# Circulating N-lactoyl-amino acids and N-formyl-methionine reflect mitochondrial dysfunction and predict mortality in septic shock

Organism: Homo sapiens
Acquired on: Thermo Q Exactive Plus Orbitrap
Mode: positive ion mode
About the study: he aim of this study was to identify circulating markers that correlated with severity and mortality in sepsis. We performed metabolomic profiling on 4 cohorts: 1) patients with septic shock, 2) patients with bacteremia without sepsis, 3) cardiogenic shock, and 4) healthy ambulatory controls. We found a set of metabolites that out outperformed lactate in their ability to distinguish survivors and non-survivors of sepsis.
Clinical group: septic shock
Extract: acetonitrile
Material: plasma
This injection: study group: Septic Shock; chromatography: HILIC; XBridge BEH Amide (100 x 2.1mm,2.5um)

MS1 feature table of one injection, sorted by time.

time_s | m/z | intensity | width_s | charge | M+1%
350 | 269.045 | 4.5e5 | 24 | - | -
350 | 966.025 | 3.4e5 | 7 | - | -
350 | 323.032 | 2.7e5 | 11 | - | -
352 | 772.997 | 2.3e6 | 11 | 1 | 18
352 | 650.494 | 1.6e6 | 11 | - | -
352 | 360.150 | 1.5e6 | 6 | - | -
352 | 691.496 | 1.2e6 | 14 | - | -
352 | 568.992 | 1.0e6 | 15 | - | -
352 | 336.986 | 9.6e5 | 23 | - | -
352 | 937.003 | 9.2e5 | 9 | - | -
352 | 469.091 | 8.4e5 | 5 | - | -
352 | 826.481 | 7.7e5 | 15 | - | -
352 | 172.980 | 6.7e5 | 34 | - | -
352 | 128.959 | 6.3e5 | 7 | - | -
352 | 406.132 | 5.9e5 | 7 | - | -
352 | 814.501 | 5.8e5 | 13 | 2 | 50
352 | 387.087 | 5.4e5 | 5 | - | -
352 | 266.609 | 3.9e5 | 11 | - | -
352 | 579.149 | 3.5e5 | 5 | - | -
352 | 93.667 | 3.4e5 | 8 | - | -
352 | 486.990 | 2.9e5 | 5 | - | -
352 | 149.019 | 2.8e5 | 29 | - | -
352 | 797.960 | 2.8e5 | 9 | - | -
352 | 255.986 | 2.6e5 | 31 | - | -
352 | 524.953 | 2.4e5 | 8 | - | -
353 | 415.143 | 9.0e5 | 6 | - | -
353 | 104.980 | 6.5e5 | 10 | - | -
353 | 268.849 | 6.2e5 | 11 | - | -
353 | 592.954 | 4.0e5 | 6 | - | -
353 | 187.023 | 3.2e5 | 18 | - | -
353 | 105.042 | 2.9e5 | 32 | - | -
353 | 354.009 | 2.9e5 | 31 | - | -
353 | 600.018 | 2.4e5 | 13 | - | -
354 | 683.058 | 2.4e6 | 6 | - | -
354 | 151.048 | 2.2e6 | 6 | - | -
354 | 213.022 | 2.1e6 | 6 | - | -
354 | 379.008 | 2.0e6 | 6 | - | -
354 | 625.017 | 1.5e6 | 5 | - | -
354 | 152.032 | 1.5e6 | 6 | - | -
354 | 570.012 | 1.3e6 | 6 | - | -
